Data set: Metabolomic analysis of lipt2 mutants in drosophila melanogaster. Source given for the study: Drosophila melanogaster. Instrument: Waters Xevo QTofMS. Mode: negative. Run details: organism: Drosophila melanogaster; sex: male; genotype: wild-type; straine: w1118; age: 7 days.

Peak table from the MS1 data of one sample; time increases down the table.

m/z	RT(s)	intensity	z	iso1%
113.023	160	1.0e1	-	-
450.837	160	1.0e1	-	-
91.004	160	3.0e0	-	-
158.926	161	3.0e1	-	-
178.973	161	2.8e1	-	-
528.842	161	9.1e0	-	-
738.650	161	7.1e0	-	-
85.033	161	5.1e0	-	-
216.930	161	2.8e1	-	-
412.879	161	2.4e1	-	-
564.780	161	2.0e1	-	-
368.831	161	1.9e1	-	-
103.002	161	1.5e1	-	-
114.054	161	6.1e0	-	-
662.765	162	2.5e1	-	-
194.042	162	2.2e1	-	-
112.988	162	1.8e1	-	-
352.852	162	9.1e0	-	-
858.688	162	9.1e0	-	-
71.015	162	7.6e0	-	-
116.930	163	2.3e1	-	-
131.035	163	1.4e1	-	-
174.016	163	8.1e0	-	-
149.045	163	4.1e0	-	-
154.930	164	2.3e1	-	-
172.899	164	2.3e1	-	-
404.794	164	4.1e0	-	-
110.901	166	1.8e1	-	-
74.942	166	1.6e1	-	-
170.022	166	1.0e1	-	-
116.971	166	8.3e0	-	-
202.095	166	2.4e1	-	-
108.903	166	2.3e1	-	-
92.931	166	1.1e1	-	-
60.021	167	8.1e0	-	-
364.788	167	2.0e0	-	-
158.988	168	1.4e1	-	-
100.933	168	5.1e0	-	-
118.972	168	5.1e0	-	-
160.929	168	2.0e0	-	-
139.027	169	3.1e1	-	-
140.011	169	2.1e1	-	-
96.020	169	2.0e1	-	-
210.985	169	1.2e1	-	-
270.984	169	3.0e0	-	-
294.156	170	2.0e1	-	-
142.024	171	6.1e0	-	-
120.928	171	4.1e0	-	-
119.037	173	1.1e1	-	-
126.999	174	2.8e1	-	-
168.993	176	1.1e1	-	-
453.060	176	3.0e0	-	-
78.956	176	1.1e1	-	-
342.982	177	3.0e1	-	-
60.017	178	6.1e0	-	-
201.027	178	4.1e0	-	-
468.916	180	3.0e0	-	-
142.019	181	9.4e0	-	-
135.030	181	9.1e0	-	-
172.939	181	6.1e0	-	-
111.006	182	2.7e1	-	-
129.020	182	2.5e1	-	-
191.023	182	1.6e1	-	-
128.959	182	1.5e1	-	-
73.032	182	4.1e0	-	-
226.995	183	1.8e1	-	-
71.014	183	4.1e0	-	-
183.019	184	1.2e1	-	-
340.935	184	3.0e0	-	-
294.159	185	9.1e0	-	-
143.974	185	4.1e0	-	-
116.972	187	7.1e0	-	-
244.965	188	5.1e0	-	-
102.960	188	2.0e0	-	-
181.069	189	1.4e1	-	-
157.995	190	1.2e1	-	-
101.028	190	3.0e0	-	-
103.006	191	6.1e0	-	-
357.003	192	3.0e1	-	-
114.051	192	5.6e0	-	-
201.022	192	5.1e0	-	-
202.990	192	1.6e1	-	-
587.018	193	1.0e1	-	-
290.046	194	1.2e1	-	-
362.966	194	1.1e1	-	-
194.036	194	3.0e0	-	-
116.971	194	9.1e0	-	-
112.987	194	8.1e0	-	-
128.003	194	3.0e0	-	-
519.038	195	1.4e1	-	-
394.954	195	4.1e0	-	-
332.958	196	2.7e1	-	-
80.979	196	1.4e1	-	-
110.903	196	8.1e0	-	-
158.001	196	5.7e0	-	-
132.948	197	1.8e1	-	-
240.978	197	1.1e1	-	-
102.956	197	7.1e0	-	-
114.899	197	2.0e0	-	-
445.050	198	2.4e1	-	-
